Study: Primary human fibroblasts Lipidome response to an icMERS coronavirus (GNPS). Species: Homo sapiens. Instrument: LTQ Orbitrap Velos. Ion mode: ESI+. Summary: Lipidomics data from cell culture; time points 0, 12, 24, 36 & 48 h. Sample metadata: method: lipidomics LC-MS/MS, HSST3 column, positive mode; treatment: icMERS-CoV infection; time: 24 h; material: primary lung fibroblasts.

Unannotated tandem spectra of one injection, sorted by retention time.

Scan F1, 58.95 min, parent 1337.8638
1319.969 82
1278.170 48
1116.887 46
813.805 48
800.870 98
786.655 100
774.863 79
770.870 85
630.807 51
475.520 49

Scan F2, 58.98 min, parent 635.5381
618.626 10
617.606 13
580.104 4
579.436 100
523.438 10
309.220 3
307.342 32

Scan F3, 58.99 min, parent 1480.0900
943.743 17
778.692 69
777.683 85
776.692 37
760.729 76
746.677 24
734.732 24
720.733 100
702.705 21
392.341 24

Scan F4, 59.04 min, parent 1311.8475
1294.011 8
1280.035 9
1055.973 9
1012.757 8
774.679 27
760.546 11
746.804 64
745.998 25
744.786 100
566.726 15

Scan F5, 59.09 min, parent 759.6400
741.787 17
618.702 33
617.855 4
185.077 3
184.095 100

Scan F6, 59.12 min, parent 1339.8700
1322.219 45
1279.316 12
1241.153 18
802.850 15
774.616 100
772.786 13
771.727 16
756.791 26
566.707 12
379.330 11

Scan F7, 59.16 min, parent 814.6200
771.691 10
755.726 5
634.663 2
629.680 7
186.042 10
185.049 28
184.071 100

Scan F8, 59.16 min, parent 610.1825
418.995 9
415.036 10
400.984 14
355.069 100
299.061 25
285.009 35
281.051 15
239.094 18
221.084 29
149.045 20

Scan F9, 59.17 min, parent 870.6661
790.416 6
685.596 12
421.236 6
309.277 15
260.103 9
259.821 6
249.131 6
246.089 28
184.073 100
106.887 7

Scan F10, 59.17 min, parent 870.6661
853.874 7
852.800 25
839.031 8
834.792 10
812.822 58
811.763 8
810.968 10
685.793 100
685.076 8
605.751 9

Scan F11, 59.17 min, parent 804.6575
309.279 4
187.080 3
186.077 16
185.076 18
184.073 100
146.981 3
124.999 5
95.085 2

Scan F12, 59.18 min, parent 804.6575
786.711 85
745.581 62
663.658 42
635.568 46
619.654 100
420.422 44
419.325 83
418.340 48
390.311 38
184.012 34

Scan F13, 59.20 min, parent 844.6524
826.816 9
809.793 3
786.877 5
785.669 49
784.675 8
703.662 3
682.782 6
659.700 100
550.454 4
184.016 16

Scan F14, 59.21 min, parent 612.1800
357.067 100
356.069 41
355.069 62
301.058 15
299.061 19
287.006 19
285.009 26
239.094 18
221.084 30
149.044 26

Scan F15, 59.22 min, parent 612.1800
595.258 4
579.187 9
373.111 7
371.125 3
357.088 100
356.111 44
355.112 58
283.081 5
281.034 4
221.104 5

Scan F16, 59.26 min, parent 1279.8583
1262.209 100
1161.052 52
1017.282 24
973.162 21
956.024 19
954.729 44
769.730 21
699.774 19
652.096 25
613.768 23

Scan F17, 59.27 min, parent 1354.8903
1337.377 14
813.814 23
788.797 27
787.907 100
786.783 43
771.674 18
770.911 28
747.811 13
746.808 44
567.925 15

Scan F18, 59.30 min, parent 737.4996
394.367 5
368.351 100
311.294 7
295.318 5
186.077 8
185.076 12
184.073 32
146.981 3
123.117 17
116.107 3

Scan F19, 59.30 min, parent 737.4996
720.749 2
719.699 4
690.757 6
613.621 11
450.522 4
394.458 3
368.385 100
311.345 5
185.033 3
184.056 10

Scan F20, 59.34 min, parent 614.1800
359.064 59
358.067 45
357.067 100
356.070 29
355.069 21
301.058 23
287.006 28
223.080 24
221.084 18
149.044 22

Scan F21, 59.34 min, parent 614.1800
597.166 8
581.264 10
373.188 6
359.114 59
358.130 50
357.141 100
356.158 28
355.139 20
283.104 5
223.104 4

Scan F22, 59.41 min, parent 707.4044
690.316 70
688.755 10
566.687 10
565.694 16
564.705 4
351.408 100
333.410 28
322.059 29
185.075 3
184.082 42

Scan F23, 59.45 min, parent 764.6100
186.077 10
185.077 25
184.073 100
125.000 3

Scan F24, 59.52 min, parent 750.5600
707.496 15
609.521 4
387.287 11
361.273 5
359.257 4
187.081 4
186.077 25
185.076 33
184.073 100
164.008 11

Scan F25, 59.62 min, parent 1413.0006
1351.473 33
1116.922 16
1110.614 27
786.391 14
749.642 100
676.626 33
640.807 16
604.051 19
554.445 18
473.915 32

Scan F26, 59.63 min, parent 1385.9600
1354.200 40
1351.127 33
1233.016 39
1222.172 43
1182.890 63
1021.037 80
846.850 41
821.021 100
818.809 57
802.167 35

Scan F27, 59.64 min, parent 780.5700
762.688 36
761.634 5
639.657 43
638.711 4
394.332 51
393.335 100
392.358 74
389.349 29
388.314 39
387.352 23

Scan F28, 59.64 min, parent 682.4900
665.663 66
664.817 100
626.627 16
562.746 7
559.570 6
504.685 4
502.571 16
399.350 12
330.655 6
230.192 5

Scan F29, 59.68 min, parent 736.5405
551.325 5
495.264 8
296.321 7
295.318 32
294.315 29
186.077 11
185.076 24
184.073 100
125.000 4

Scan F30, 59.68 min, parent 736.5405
718.751 4
664.248 4
663.517 100
607.514 4
296.350 5
295.286 41
294.301 37
186.025 5
185.008 16
184.031 68

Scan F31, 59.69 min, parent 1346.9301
1283.249 23
1143.954 100
1086.996 17
1071.562 15
763.697 36
762.809 55
657.854 45
640.037 25
638.753 14
347.264 17

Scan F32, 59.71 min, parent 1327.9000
762.672 17
665.609 45
664.523 100
663.554 52
609.593 12
608.514 44
607.371 23
551.469 13
496.311 19
495.346 30

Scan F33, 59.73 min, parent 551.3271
551.328 2
496.268 100
495.265 31
440.206 68
439.202 33
384.143 18
383.140 13
327.077 2

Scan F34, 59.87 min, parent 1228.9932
1211.206 49
1181.402 16
1080.963 33
1056.805 14
923.284 16
789.803 100
788.816 51
602.272 15
372.312 20
333.346 16

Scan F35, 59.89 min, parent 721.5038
607.384 19
591.344 7
552.325 7
551.325 18
496.245 7
495.248 16
439.180 8
327.071 12
185.076 22
184.073 100

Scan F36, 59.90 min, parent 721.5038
705.810 2
664.393 8
663.530 100
607.554 15
581.736 8
580.770 9
439.042 2
186.084 5
185.057 4
184.116 58

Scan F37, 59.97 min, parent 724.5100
706.759 26
681.716 54
667.938 10
665.582 100
664.664 29
663.636 11
600.699 7
364.343 72
361.412 17
184.119 7

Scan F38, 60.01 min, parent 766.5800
748.688 20
707.769 4
625.603 16
586.723 9
585.656 4
406.394 5
389.368 40
379.042 6
378.307 100
184.072 11

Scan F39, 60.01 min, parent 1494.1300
1298.648 5
1160.882 6
1080.279 3
607.554 31
606.551 68
605.548 39
496.242 5
495.233 6
184.073 100
125.000 4

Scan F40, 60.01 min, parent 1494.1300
748.640 37
747.661 62
746.601 44
607.629 49
606.634 100
605.641 71

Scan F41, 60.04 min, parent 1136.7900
1095.124 44
1093.338 40
1083.680 54
1063.026 35
554.294 38
544.304 33
498.573 100
486.208 37
311.378 45
295.291 35

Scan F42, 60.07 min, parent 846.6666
828.771 16
788.800 20
787.775 24
786.754 12
705.708 46
661.779 100
660.705 6
591.700 12
309.373 6
184.098 56

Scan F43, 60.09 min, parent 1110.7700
1093.086 100
926.028 24
842.889 25
767.850 21
611.999 24
603.788 30
502.031 27
498.372 28
438.432 24
311.346 20

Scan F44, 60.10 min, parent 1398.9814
1381.249 27
815.838 29
814.848 35
813.565 40
790.897 79
789.737 75
788.724 100
762.773 26
734.691 28
651.954 36

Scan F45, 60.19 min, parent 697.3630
680.262 87
678.779 3
678.133 3
566.677 6
340.005 27
323.958 4
323.291 100
305.295 20

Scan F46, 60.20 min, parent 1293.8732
1276.568 29
1275.878 53
1261.976 25
1176.078 100
1172.124 19
1164.263 19
1091.079 77
928.942 36
814.983 25
604.792 66

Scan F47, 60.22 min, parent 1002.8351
340.393 100
311.294 12
309.278 11

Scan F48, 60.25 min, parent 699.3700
682.300 100
681.115 12
679.958 4
342.043 12
341.115 6
340.120 9
325.369 32
324.388 21
323.366 56
305.328 7

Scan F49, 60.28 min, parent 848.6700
831.754 3
830.895 6
790.698 8
789.585 24
707.693 100
665.745 3
663.805 10
246.113 2
184.046 27

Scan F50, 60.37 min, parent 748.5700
607.554 11
186.077 6
185.076 16
184.073 100

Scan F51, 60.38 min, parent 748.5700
607.674 100
606.673 13
605.661 8
364.302 3
185.065 5
184.077 26

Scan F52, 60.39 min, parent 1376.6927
1359.386 100
1344.484 43
1341.416 42
1191.763 37
1173.994 33
1058.070 49
1011.994 40
879.122 34
791.917 42
762.757 33

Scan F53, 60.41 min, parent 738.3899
720.736 25
719.835 10
695.624 100
665.626 12
663.607 27
597.700 11
558.663 20
378.358 83
361.384 18
184.092 9

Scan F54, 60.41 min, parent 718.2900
699.698 34
577.648 40
393.390 14
392.378 15
380.337 12
379.372 100
378.378 98
340.363 24
339.375 19
184.101 23

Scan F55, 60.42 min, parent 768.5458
725.620 39
709.641 13
645.675 2
628.470 3
627.644 100
379.358 2
184.107 3

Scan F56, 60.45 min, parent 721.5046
703.845 4
702.881 3
580.704 21
579.705 13
185.098 5
184.076 100

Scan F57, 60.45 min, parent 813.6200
795.829 9
754.680 19
753.702 7
630.703 3
629.682 2
628.736 9
186.111 3
185.075 20
184.081 100

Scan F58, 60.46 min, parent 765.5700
281.266 4
280.262 5
264.268 4
263.255 30
262.252 45
250.252 7
186.077 25
185.076 34
184.073 100
124.999 3

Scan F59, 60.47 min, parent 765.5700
603.659 33
602.641 19
587.759 14
585.661 100
584.668 63
263.250 21
262.241 44
186.038 14
185.026 21
184.048 56

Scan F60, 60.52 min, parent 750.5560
609.570 11
551.325 19
496.250 7
495.249 9
387.288 29
361.270 10
359.260 8
186.077 19
185.076 21
184.073 100

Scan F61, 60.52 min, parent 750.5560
732.803 47
663.552 35
609.655 100
608.635 36
607.728 40
392.374 62
390.339 96
387.427 43
364.326 83
184.120 40

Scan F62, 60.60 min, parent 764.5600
623.609 7
602.664 15
586.738 5
584.674 36
579.613 6
378.300 5
262.261 15
186.017 8
185.015 30
184.032 100

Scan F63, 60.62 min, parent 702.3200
685.628 3
684.673 23
683.803 5
604.818 2
584.779 3
392.342 8
390.341 9
364.310 100
339.299 25

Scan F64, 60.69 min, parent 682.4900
665.670 28
664.759 100
663.986 25
646.627 21
626.712 15
552.607 15
440.329 17
439.374 12
341.385 13
327.191 14

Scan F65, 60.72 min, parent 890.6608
872.868 19
871.939 5
830.786 7
759.840 4
705.802 6
635.667 5
626.614 5
606.526 3
504.409 4
184.043 100

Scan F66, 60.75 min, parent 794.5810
776.734 5
751.572 17
735.635 27
653.641 100
639.764 6
614.798 4
611.745 2
526.363 3
407.383 2
184.024 41

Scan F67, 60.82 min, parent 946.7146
604.606 7
520.832 5
495.244 5
284.329 10
282.278 10
264.268 100
252.267 7
216.859 5
184.073 42
106.895 6

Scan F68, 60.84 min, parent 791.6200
187.080 3
186.077 24
185.076 34
184.073 100
124.999 3

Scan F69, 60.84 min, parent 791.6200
650.699 3
629.771 3
613.710 2
611.768 13
606.649 100
605.648 11
406.496 2
186.082 14
185.070 16
184.066 48

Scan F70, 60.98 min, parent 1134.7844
1116.995 23
1102.977 22
977.111 14
972.941 100
972.134 34
971.039 18
836.847 15
568.001 13
524.383 14
480.546 19

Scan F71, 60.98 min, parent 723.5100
706.493 33
705.663 26
704.843 10
667.639 14
664.578 100
663.614 42
625.786 9
608.493 8
599.673 19
184.026 24

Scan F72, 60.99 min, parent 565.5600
548.663 15
547.662 67
546.661 12
509.402 5
338.401 22
328.243 3
327.371 100
310.350 59
299.372 84
282.342 57

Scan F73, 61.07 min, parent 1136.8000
1119.993 30
1119.096 68
1106.440 18
1037.320 20
963.701 18
824.706 19
678.132 22
659.653 19
310.319 31
309.271 100

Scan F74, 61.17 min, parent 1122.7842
1105.038 76
1090.904 54
1063.351 34
1049.188 52
850.956 36
814.610 42
549.815 34
339.418 52
309.313 100
283.268 33

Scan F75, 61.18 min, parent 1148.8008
1131.114 100
1113.218 26
1103.715 19
986.804 52
940.111 14
740.725 22
626.565 23
544.499 16
365.405 36
309.317 18

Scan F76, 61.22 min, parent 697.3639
680.294 100
678.768 6
677.852 2
641.560 3
566.696 6
340.024 27
323.344 98
305.290 19

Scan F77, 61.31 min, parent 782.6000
599.498 12
394.297 8
393.295 16
392.291 11
391.311 60
390.308 88
389.305 46
264.268 7
184.073 100
146.981 12

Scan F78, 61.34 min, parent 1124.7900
1107.956 84
1107.099 100
1092.901 43
1063.493 24
790.302 21
639.827 21
638.810 22
522.507 29
498.471 37
309.258 27

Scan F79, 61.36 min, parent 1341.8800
1324.286 100
1323.401 23
1288.386 23
1283.345 21
1282.487 26
1088.913 20
1058.022 32
973.823 19
746.726 19
634.081 20

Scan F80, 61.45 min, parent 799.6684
781.800 26
740.575 4
658.695 38
657.664 3
184.998 3
184.032 100

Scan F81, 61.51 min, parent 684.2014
429.088 41
359.028 100
355.069 61
341.017 53
299.061 18
285.009 21
239.094 22
225.042 31
221.084 34
149.045 30

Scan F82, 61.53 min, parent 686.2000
361.025 100
360.028 54
359.028 94
357.067 54
355.069 49
343.015 49
341.017 49
225.042 48
221.084 49
149.044 60

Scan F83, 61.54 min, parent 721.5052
554.297 3
551.320 8
495.264 8
255.231 3
186.076 11
185.076 27
184.073 100
150.155 3
135.111 3
124.999 5

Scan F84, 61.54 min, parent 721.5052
705.720 37
704.837 34
703.828 10
663.594 100
662.990 9
607.584 8
580.729 8
364.398 11
185.044 15
184.056 89

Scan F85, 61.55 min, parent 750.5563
732.721 60
663.595 15
626.665 28
609.631 38
392.319 43
390.277 80
387.289 38
364.262 100
361.299 17
184.005 23

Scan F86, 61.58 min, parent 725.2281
707.738 26
706.685 20
681.642 8
669.694 13
666.659 14
601.701 14
365.283 19
364.327 100
362.345 9
361.333 13

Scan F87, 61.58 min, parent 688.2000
431.086 34
363.022 41
362.025 42
361.025 100
360.028 40
359.032 34
357.067 57
343.014 42
221.083 29
149.044 34

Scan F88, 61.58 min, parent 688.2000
433.103 79
432.121 63
431.131 100
430.162 29
429.144 18
359.088 10
358.064 10
357.102 20
356.210 8
343.062 13

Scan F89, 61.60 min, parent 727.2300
709.715 34
708.776 31
684.626 26
683.693 100
668.758 13
667.735 13
609.778 26
595.753 12
414.403 10
364.385 17

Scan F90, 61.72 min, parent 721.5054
704.874 5
703.750 10
702.830 7
591.456 5
580.637 11
579.648 8
366.392 5
365.429 13
185.035 8
184.023 100

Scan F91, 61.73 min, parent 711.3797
694.264 94
692.807 15
665.562 7
612.641 6
590.726 7
586.772 5
580.762 7
340.033 25
337.350 100
319.381 24

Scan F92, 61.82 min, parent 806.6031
788.732 31
665.683 64
422.353 12
421.371 23
420.353 15
418.367 9
415.347 48
392.309 100
390.344 7
184.034 6

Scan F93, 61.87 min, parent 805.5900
787.727 34
762.775 5
664.767 2
620.758 2
421.391 97
420.395 100
392.423 3
386.330 30
385.335 24
184.069 6

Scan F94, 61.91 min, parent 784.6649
767.725 4
766.774 100
725.639 22
724.714 3
643.695 31
642.794 4
622.737 5
604.700 15
309.319 7
184.036 15

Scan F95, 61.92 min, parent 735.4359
718.318 49
716.803 9
594.736 7
593.756 16
592.778 3
394.385 4
378.696 4
322.084 22
185.108 6
184.103 100

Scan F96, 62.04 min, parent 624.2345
300.061 27
299.061 31
295.102 31
240.095 30
239.094 64
226.042 43
225.042 100
222.084 47
221.084 97
149.044 65

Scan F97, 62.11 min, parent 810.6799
751.585 11
627.589 23
626.582 4
605.547 4
184.073 100
146.981 14
124.999 2

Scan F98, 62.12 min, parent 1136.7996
1118.955 100
1118.068 27
1104.928 16
1097.997 32
1076.823 14
1051.238 17
576.434 25
532.503 62
502.717 29
459.503 26

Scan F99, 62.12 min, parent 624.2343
369.120 10
355.069 9
299.061 41
295.102 36
281.050 25
239.094 65
225.042 94
221.083 100
167.055 17
149.044 60

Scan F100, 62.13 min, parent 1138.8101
1122.191 24
1121.137 100
1120.473 47
1106.902 40
1051.430 32
1037.215 23
1009.027 23
927.139 26
532.930 39
478.178 34
